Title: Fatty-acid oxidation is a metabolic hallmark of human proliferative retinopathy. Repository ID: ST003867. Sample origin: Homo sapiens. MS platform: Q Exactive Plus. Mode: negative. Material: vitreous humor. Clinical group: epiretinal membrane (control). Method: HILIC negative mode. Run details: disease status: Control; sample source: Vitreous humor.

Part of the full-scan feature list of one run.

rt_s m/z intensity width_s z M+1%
216 141.012 3.5e6 5 1 2
217 180.067 4.3e6 6 1 11
218 113.022 2.8e6 5 1 3
219 141.011 3.4e6 8 - -
219 117.056 2.8e6 1 - -
219 99.006 2.6e6 10 - -
220 173.105 3.0e6 8 - -
220 263.013 2.7e6 72 - -
221 141.012 3.1e6 5 - -
221 113.022 2.6e6 5 - -
221 117.056 3.0e6 3 - -
221 181.010 2.3e6 75 - -
222 127.001 1.7e7 23 - -
222 124.992 2.9e6 4 - -
222 103.040 2.4e6 2 - -
225 103.040 4.5e6 3 - -
225 141.011 3.0e6 5 - -
225 113.022 2.6e6 4 - -
227 124.992 3.1e6 8 - -
228 89.024 2.6e6 2 - -
228 113.022 2.2e6 2 - -
228 104.035 2.2e6 1 - -
229 104.035 4.1e6 1 - -
230 154.062 6.4e6 6 1 7
230 141.012 3.6e6 1 - -
230 99.006 2.6e6 13 - -
230 207.070 2.0e7 105 1 7
230 285.101 3.9e6 84 - -
230 511.328 2.7e6 32 1 29
230 113.022 2.4e6 8 - -
230 407.281 2.4e6 53 - -
231 89.024 1.5e7 2 - -
231 141.012 2.5e6 8 - -
231 103.040 8.3e6 9 1 5
231 186.039 4.5e6 5 1 6
231 185.043 2.6e6 11 - -
232 104.035 7.1e6 3 - -
232 89.024 3.2e7 1 - -
233 141.012 2.2e6 5 1 4
233 104.035 5.2e6 2 - -
233 78.919 2.3e6 1 - -
234 80.917 3.4e6 3 - -
235 141.012 2.0e6 4 - -
236 171.028 3.8e7 7 1 6
236 335.034 2.4e6 6 1 13
236 116.973 9.6e6 2 - -
236 253.031 2.8e6 6 - -
236 157.012 2.5e6 4 1 6
236 89.024 1.4e8 1 - -
236 148.980 2.6e6 1 - -
236 141.012 2.0e6 4 - -
237 92.928 3.6e6 1 - -
237 215.054 1.9e6 4 1 8
237 201.038 7.3e7 2 1 7
237 541.338 3.5e6 3 1 29
237 94.925 3.0e6 1 - -
238 301.096 5.7e6 2 1 9
238 315.112 3.1e6 2 1 12
238 116.973 1.6e7 6 1 2
238 89.024 3.2e8 2 1 3
238 262.990 2.3e6 1 - -
238 89.024 2.4e8 1 1 4
238 127.001 7.5e6 3 - -
239 96.922 2.5e6 2 - -
239 146.983 1.3e7 6 1 3
239 248.973 8.6e6 34 1 3
239 80.917 4.8e6 4 - -
239 78.919 4.3e6 3 - -
239 134.895 3.5e6 2 - -
239 218.104 8.4e6 3 - -
239 92.928 3.2e7 2 - -
240 94.925 2.5e7 2 - -
240 89.024 3.1e8 3 1 0
240 189.041 6.6e6 5 1 8
240 187.042 6.4e6 4 - -
240 148.980 4.1e6 4 1 6
240 144.030 2.1e6 2 - -
240 270.798 2.5e6 6 - -
241 94.925 3.8e7 1 - -
241 268.801 4.0e6 6 - -
241 266.804 2.3e6 7 - -
241 293.034 3.0e7 2 1 10
241 152.884 5.5e6 14 - -
241 210.843 2.4e6 14 - -
242 92.928 6.3e7 1 - -
242 128.035 2.9e7 4 1 6
242 221.012 1.0e8 2 1 6
242 150.887 5.2e6 14 - -
242 222.012 3.6e6 2 - -
242 313.006 3.1e6 3 1 7
242 89.024 1.4e8 1 1 3
242 298.990 3.9e7 3 1 8
242 304.946 5.7e6 4 - -
242 126.020 4.5e6 3 1 6
242 144.030 3.5e6 3 1 7
242 226.969 6.8e6 4 1 3
242 263.023 3.7e6 2 1 8
243 364.913 2.4e6 4 1 21
243 148.991 4.7e6 3 - -
243 90.028 2.2e6 2 - -
244 92.928 7.3e7 2 - -
245 92.928 8.2e7 3 - -
245 94.925 5.6e7 3 - -
245 96.922 1.0e7 12 - -
246 146.046 2.6e6 3 - -
248 154.948 2.6e6 5 - -
248 232.925 4.8e6 9 - -
248 286.912 3.1e6 11 - -
249 172.958 8.5e6 9 - -
249 154.948 2.5e6 2 - -
249 146.046 3.7e6 5 - -
249 92.928 6.5e7 4 - -
249 89.024 2.3e7 3 - -
251 208.935 2.8e7 13 - -
251 89.024 2.3e7 3 - -
251 210.932 1.1e7 8 - -
252 261.057 4.8e6 10 1 7
252 209.934 2.8e6 13 1 15
252 487.284 2.1e6 16 1 24
252 215.033 2.1e6 7 1 7
253 247.041 3.5e7 7 1 5
253 89.024 2.0e7 3 - -
254 116.973 1.3e7 6 - -
254 118.970 4.5e6 6 1 2
254 134.895 3.5e6 3 - -
254 160.842 2.1e6 17 - -
254 162.839 2.1e6 8 - -
255 129.019 1.5e7 3 1 5
255 191.020 1.0e7 3 1 6
255 232.925 2.4e6 1 - -
255 286.912 2.4e6 1 - -
255 172.958 6.3e6 1 - -
256 89.024 1.9e7 2 - -
256 186.974 3.8e6 2 - -
258 145.098 4.0e6 2 - -
258 223.020 1.1e7 24 - -
259 305.023 8.3e6 20 - -
259 196.073 4.1e6 6 - -
259 135.030 2.9e6 1 - -
259 99.006 2.1e6 4 - -
259 141.017 2.3e8 33 1 4
260 387.027 3.4e6 14 1 12
260 127.001 1.2e7 30 - -
260 145.098 5.9e6 7 - -
260 99.006 2.0e6 1 - -
260 113.022 2.0e6 2 - -
260 227.101 1.9e6 8 1 12
262 105.019 2.0e6 4 - -
263 89.024 6.2e6 1 - -
265 89.024 6.1e6 2 - -
265 99.006 2.1e6 4 - -
266 129.019 2.8e6 4 - -
266 99.006 2.2e6 4 - -
266 511.328 4.7e6 29 1 25
268 135.030 3.0e7 5 1 5
268 94.981 1.9e6 4 - -
271 89.024 5.6e6 1 - -
274 165.041 8.8e6 6 - -
274 89.024 5.0e6 2 - -
276 407.281 3.7e6 29 - -
277 89.024 5.2e6 4 - -
278 433.297 3.1e6 29 - -
279 94.981 1.9e6 2 - -
281 207.070 2.4e7 31 - -
281 193.054 1.4e7 31 1 6
281 89.024 5.1e6 5 - -
281 285.101 4.1e6 31 - -
281 177.040 2.0e6 32 - -
283 271.086 3.4e6 30 - -
285 127.001 5.8e6 2 - -
285 94.981 2.5e6 2 - -
285 175.043 5.8e7 31 1 7
285 176.043 2.9e6 31 - -
285 145.014 1.7e7 4 1 6
285 99.006 2.3e6 1 - -
286 172.958 1.1e7 8 - -
286 89.024 5.4e6 4 - -
286 154.948 2.8e6 3 - -
287 115.004 8.6e6 2 - -
287 174.954 6.4e6 3 - -
287 94.981 3.7e6 2 - -
287 135.030 2.2e6 4 - -
287 98.972 9.2e6 2 - -
287 96.976 8.2e6 3 - -
287 176.949 3.2e6 2 - -
287 99.006 3.2e6 4 - -
288 94.981 3.6e6 2 - -
288 87.009 3.5e6 2 - -
288 173.009 3.9e6 3 1 8
291 127.001 5.8e6 7 - -
292 89.024 4.3e6 4 - -
296 176.028 3.4e7 9 1 18
296 190.036 2.5e6 11 - -
296 115.004 3.2e7 7 - -
296 87.009 7.5e6 3 1 4
297 175.025 4.9e8 9 - -
297 257.028 2.7e6 8 1 10
297 94.981 2.2e6 1 - -
299 175.018 3.0e6 4 - -
300 172.958 6.4e6 2 - -
